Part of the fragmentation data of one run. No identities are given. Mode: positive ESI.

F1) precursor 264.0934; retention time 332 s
Very strong, > 50 %:
222.069
Strong, 15–50 %:
204.035
Medium, 4–15 %:
102.091 / 144.141 / 81.019 / 247.157 / 214.252 / 221.070 / 57.025 / 202.091 / 101.105
Weak, ≤ 4 %:
204.894 / 84.983 / 226.173 / 246.152 / 194.195 / 61.933 / 220.070 / 206.237 / 166.080 / 133.003 / 235.908 / 161.966

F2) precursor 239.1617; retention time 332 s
Very strong, > 50 %:
221.085 / 91.037
Strong, 15–50 %:
44.928 / 89.011 / 73.000 / 105.007 / 56.916 / 95.043 / 123.047 / 81.039
Medium, 4–15 %:
149.094 / 111.106 / 109.082 / 96.937 / 133.129 / 170.812 / 69.079 / 178.969 / 163.191 / 195.135 / 54.921 / 83.109 / 196.796 / 210.963 / 171.149 / 203.027 / 58.923 / 119.096

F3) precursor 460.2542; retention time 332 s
Very strong, > 50 %:
216.144 / 460.259 / 246.155
Strong, 15–50 %:
123.089 / 299.949 / 360.146 / 240.064 / 299.046 / 225.986 / 149.014 / 239.125
Medium, 4–15 %:
222.019 / 221.144 / 102.090 / 225.210 / 166.944 / 242.164 / 91.026 / 227.964 / 175.918 / 158.986 / 319.963 / 150.001 / 168.117 / 72.962 / 370.065 / 295.280 / 296.153

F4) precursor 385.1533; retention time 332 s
Very strong, > 50 %:
226.960 / 225.047
Strong, 15–50 %:
223.069 / 241.016 / 148.990 / 225.996 / 239.051 / 91.050 / 301.126 / 167.018 / 102.095 / 221.057 / 296.941 / 298.113 / 215.119 / 193.106 / 300.690
Medium, 4–15 %:
222.059 / 246.247 / 240.022 / 72.975 / 318.939 / 212.985 / 297.283 / 298.901 / 229.125 / 202.084 / 282.891

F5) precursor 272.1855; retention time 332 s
Very strong, > 50 %:
164.067 / 57.912
Strong, 15–50 %:
123.133 / 202.196 / 56.895 / 84.065
Medium, 4–15 %:
102.094 / 254.122 / 71.045 / 68.965 / 139.997 / 114.938 / 90.884 / 203.043 / 61.994 / 244.129 / 158.956 / 216.236 / 83.027 / 97.097 / 142.023 / 237.110 / 218.784 / 225.959 / 254.924 / 93.092 / 153.038 / 145.868

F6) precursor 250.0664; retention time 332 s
Very strong, > 50 %:
202.057 / 99.002 / 145.029 / 81.076 / 84.042 / 123.109
Strong, 15–50 %:
102.043 / 158.985 / 114.976 / 231.975 / 227.047 / 194.116 / 79.031 / 56.952 / 101.049 / 203.942 / 204.255
Medium, 4–15 %:
160.993 / 162.028 / 225.011 / 54.945 / 90.910 / 216.185 / 205.972 / 177.973 / 117.996 / 142.902 / 198.982

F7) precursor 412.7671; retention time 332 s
Very strong, > 50 %:
312.771 / 202.025
Strong, 15–50 %:
58.003 / 80.941 / 140.956 / 90.930 / 285.152 / 284.009 / 341.264 / 66.942 / 292.843 / 276.749 / 362.736 / 294.768 / 325.122 / 245.284 / 284.323 / 212.083
Medium, 4–15 %:
85.036 / 298.943 / 310.990 / 216.268 / 344.984 / 326.965 / 286.705 / 216.992 / 101.926 / 272.949

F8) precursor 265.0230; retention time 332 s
Very strong, > 50 %:
102.054 / 144.998
Strong, 15–50 %:
98.936 / 123.128 / 158.928 / 81.009 / 202.166 / 177.011 / 84.062 / 143.016 / 62.082 / 193.016 / 204.934 / 146.180 / 246.154 / 94.993 / 223.110 / 215.062
Medium, 4–15 %:
135.040 / 59.065 / 73.005 / 163.046 / 66.993 / 109.085 / 209.147 / 207.078 / 91.003 / 84.975

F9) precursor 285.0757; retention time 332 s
Very strong, > 50 %:
80.918 / 84.074 / 98.915 / 202.095 / 90.930
Strong, 15–50 %:
268.972 / 85.004 / 143.060 / 123.021 / 144.106 / 56.955 / 159.926 / 88.976 / 141.992 / 88.117 / 68.952 / 62.901 / 102.111 / 243.868 / 267.003 / 215.924 / 86.073 / 95.080 / 160.878 / 270.804 / 71.100
Medium, 4–15 %:
105.090 / 244.226

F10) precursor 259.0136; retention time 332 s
Very strong, > 50 %:
113.077 / 160.016 / 215.990
Strong, 15–50 %:
54.899 / 98.993 / 125.988 / 84.107 / 56.958 / 203.188 / 111.073 / 236.855 / 123.098 / 114.972
Medium, 4–15 %:
160.957 / 109.132 / 85.032 / 204.001 / 120.012 / 214.069 / 101.036 / 201.133 / 167.843 / 241.816 / 159.003 / 242.143 / 131.134 / 176.063 / 95.105

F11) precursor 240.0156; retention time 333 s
Very strong, > 50 %:
222.106 / 90.967
Strong, 15–50 %:
134.948 / 158.085 / 73.062 / 184.125 / 168.066 / 92.100 / 57.001 / 173.974 / 89.113 / 170.072 / 74.042 / 102.867
Medium, 4–15 %:
80.979 / 58.941 / 98.024 / 156.095 / 116.942 / 149.990 / 166.990 / 111.103 / 216.749 / 104.897 / 199.153 / 211.978 / 214.974 / 213.792

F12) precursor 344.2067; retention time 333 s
Very strong, > 50 %:
203.007 / 123.031 / 327.121
Strong, 15–50 %:
144.154 / 201.986 / 220.103 / 102.042 / 91.071 / 163.980 / 220.983 / 219.787 / 85.882 / 286.167 / 327.912
Medium, 4–15 %:
72.975 / 244.105 / 105.979 / 162.971 / 99.040 / 56.909 / 89.096 / 172.000 / 215.971 / 250.035 / 217.995 / 159.000 / 264.030 / 133.062

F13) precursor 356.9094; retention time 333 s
Very strong, > 50 %:
286.022 / 90.953 / 73.039
Strong, 15–50 %:
91.953 / 285.045 / 202.169 / 287.698 / 143.023
Medium, 4–15 %:
101.975 / 232.972 / 288.095 / 74.008 / 81.061 / 259.855 / 183.919 / 298.047 / 56.948 / 260.877 / 192.918 / 175.845 / 226.944 / 216.016 / 282.209 / 328.092 / 171.053 / 57.968 / 204.012 / 310.381

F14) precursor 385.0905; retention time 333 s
Very strong, > 50 %:
226.075 / 224.998 / 102.126
Strong, 15–50 %:
240.012 / 239.076 / 221.074 / 221.986 / 299.997 / 335.848 / 296.100 / 299.005 / 166.971 / 148.953 / 73.023 / 91.049
Medium, 4–15 %:
74.039 / 103.113 / 98.967 / 228.042 / 123.153 / 149.910 / 285.143 / 202.080 / 124.096 / 286.114 / 81.018 / 327.170 / 227.040

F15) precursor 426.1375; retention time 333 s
Very strong, > 50 %:
228.954 / 271.018
Strong, 15–50 %:
384.892 / 202.143 / 100.986 / 166.042 / 285.248 / 385.753 / 234.262 / 304.099
Medium, 4–15 %:
95.056 / 329.977 / 91.963 / 375.938 / 230.902 / 102.116 / 324.308 / 145.150 / 333.741 / 266.986 / 289.824 / 282.176 / 221.801 / 190.957 / 302.297 / 269.910 / 284.906 / 91.046

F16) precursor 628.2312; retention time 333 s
Very strong, > 50 %:
227.051 / 299.035 / 241.194 / 297.136 / 224.982 / 300.195 / 226.138
Strong, 15–50 %:
240.060 / 238.943 / 301.321 / 150.043 / 222.859 / 222.069 / 166.976 / 370.985 / 356.134 / 282.844 / 150.965 / 223.190 / 327.203 / 298.098 / 372.229 / 472.088 / 242.781 / 227.948 / 424.092 / 122.999 / 288.112

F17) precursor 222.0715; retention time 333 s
Very strong, > 50 %:
204.031
Medium, 4–15 %:
91.044 / 72.987 / 92.038 / 73.947
Weak, ≤ 4 %:
165.975 / 201.988 / 99.986

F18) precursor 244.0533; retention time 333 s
Very strong, > 50 %:
83.003 / 84.992 / 164.030 / 54.980
Strong, 15–50 %:
144.138 / 102.141 / 226.081 / 103.080 / 202.010 / 159.975 / 73.033 / 87.090 / 104.076
Medium, 4–15 %:
80.998 / 215.977 / 56.952 / 124.168 / 112.100 / 57.978 / 204.141 / 101.041 / 61.967 / 203.062 / 162.018 / 158.000 / 131.873 / 107.956 / 68.997

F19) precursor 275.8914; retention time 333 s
Very strong, > 50 %:
221.985 / 90.953
Strong, 15–50 %:
204.117 / 99.005 / 226.032
Medium, 4–15 %:
81.044 / 218.100 / 163.907 / 123.029 / 257.826 / 258.285 / 176.198 / 102.074 / 229.930 / 215.839 / 252.892 / 249.759 / 209.054 / 144.941 / 265.910 / 201.856 / 184.818 / 246.028 / 219.943 / 251.908 / 184.063 / 105.034 / 214.137

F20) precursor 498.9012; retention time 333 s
Very strong, > 50 %:
226.934 / 391.747 / 216.210 / 158.985
Strong, 15–50 %:
90.973 / 123.157
Medium, 4–15 %:
184.181 / 202.177 / 285.140 / 298.183 / 363.168 / 250.109 / 284.299 / 390.941 / 392.307 / 168.949 / 291.136 / 319.075 / 166.094 / 242.146 / 485.453 / 362.652 / 449.030 / 215.889 / 84.039 / 176.135 / 430.787 / 234.977

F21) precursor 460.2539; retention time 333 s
Very strong, > 50 %:
224.992 / 216.139 / 217.121 / 301.065 / 246.107 / 241.053 / 221.006 / 371.155 / 247.139 / 166.941 / 227.056
Strong, 15–50 %:
226.131 / 149.003 / 361.245 / 299.272 / 239.030 / 73.038 / 221.983 / 150.004 / 168.945 / 91.048 / 295.091 / 102.065 / 223.239 / 151.010 / 299.803 / 282.858 / 300.273

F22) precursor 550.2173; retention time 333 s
Very strong, > 50 %:
240.093 / 241.003 / 222.133 / 239.160 / 223.049 / 226.998
Strong, 15–50 %:
221.033 / 372.071 / 298.063 / 224.993 / 242.242 / 167.086 / 150.017 / 370.171 / 302.021 / 224.097 / 299.971 / 241.831 / 225.977 / 297.242 / 296.064 / 149.184 / 300.908 / 227.804 / 299.066
Medium, 4–15 %:
90.943 / 369.196 / 151.059

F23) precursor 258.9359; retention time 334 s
Very strong, > 50 %:
214.993 / 158.930
Strong, 15–50 %:
213.032 / 86.008 / 128.944 / 166.924 / 231.104 / 157.004
Medium, 4–15 %:
182.973 / 185.010 / 241.032 / 98.960 / 129.963 / 101.004 / 187.076 / 154.961 / 56.995 / 142.126 / 110.929 / 175.094 / 128.005 / 80.938 / 169.017 / 113.936 / 57.969 / 132.026 / 139.100 / 211.062

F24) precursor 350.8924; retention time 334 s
Very strong, > 50 %:
202.038 / 227.929 / 90.983
Strong, 15–50 %:
243.734 / 101.019 / 250.317 / 81.032 / 216.047 / 142.931 / 217.024 / 159.037 / 214.906 / 300.712 / 242.918 / 282.974 / 84.075 / 144.996 / 193.011 / 220.846
Medium, 4–15 %:
203.123 / 292.994 / 124.033 / 224.915 / 160.179 / 229.029 / 164.872 / 225.234 / 122.841

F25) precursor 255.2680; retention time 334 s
Very strong, > 50 %:
56.966 / 69.010 / 114.097
Strong, 15–50 %:
83.103 / 141.974 / 199.039 / 108.933 / 121.077 / 134.961 / 71.017 / 85.002 / 96.901 / 80.978 / 158.929 / 88.005 / 54.943 / 99.050 / 143.081 / 123.096 / 149.062 / 136.944 / 101.002 / 191.033 / 195.138 / 200.953
Medium, 4–15 %:
157.032 / 214.889 / 124.983

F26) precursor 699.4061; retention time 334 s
Very strong, > 50 %:
224.983 / 239.129 / 220.970
Strong, 15–50 %:
371.024 / 241.005 / 295.110 / 227.025 / 167.142 / 240.019 / 369.209 / 301.129 / 297.024 / 298.930 / 223.107 / 285.262 / 216.167 / 222.175 / 225.862 / 149.010 / 296.008
Medium, 4–15 %:
500.316 / 299.335 / 355.061 / 284.142 / 167.950 / 217.021 / 370.308 / 313.929

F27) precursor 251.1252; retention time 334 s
Very strong, > 50 %:
59.030
Strong, 15–50 %:
148.974 / 99.017
Medium, 4–15 %:
57.025 / 95.075 / 120.042 / 233.108 / 222.805 / 81.103 / 228.099
Weak, ≤ 4 %:
117.002 / 177.108 / 191.165 / 108.991 / 123.031 / 152.936 / 105.052 / 136.953 / 68.993 / 223.261

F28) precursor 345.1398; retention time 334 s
Very strong, > 50 %:
222.030 / 345.144
Strong, 15–50 %:
203.985
Medium, 4–15 %:
102.039

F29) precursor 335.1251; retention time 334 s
Very strong, > 50 %:
212.883
Strong, 15–50 %:
90.883 / 164.179 / 89.089 / 285.745 / 84.993 / 182.192 / 81.049 / 294.271 / 244.027 / 195.070 / 84.030 / 149.128 / 318.330 / 163.831
Medium, 4–15 %:
184.150 / 123.040 / 216.877 / 98.966 / 265.074 / 230.931 / 308.830 / 286.172 / 156.169 / 140.945 / 216.048 / 56.927 / 86.103

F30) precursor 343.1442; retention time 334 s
Very strong, > 50 %:
220.012 / 202.113
Medium, 4–15 %:
142.998 / 91.046 / 102.090 / 80.991 / 145.076 / 163.046
Weak, ≤ 4 %:
216.082 / 104.998 / 73.026 / 98.968 / 215.036 / 114.980 / 203.052 / 193.087 / 83.985 / 275.132

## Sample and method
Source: Homo sapiens
Instrument: Orbitrap Eclipse
This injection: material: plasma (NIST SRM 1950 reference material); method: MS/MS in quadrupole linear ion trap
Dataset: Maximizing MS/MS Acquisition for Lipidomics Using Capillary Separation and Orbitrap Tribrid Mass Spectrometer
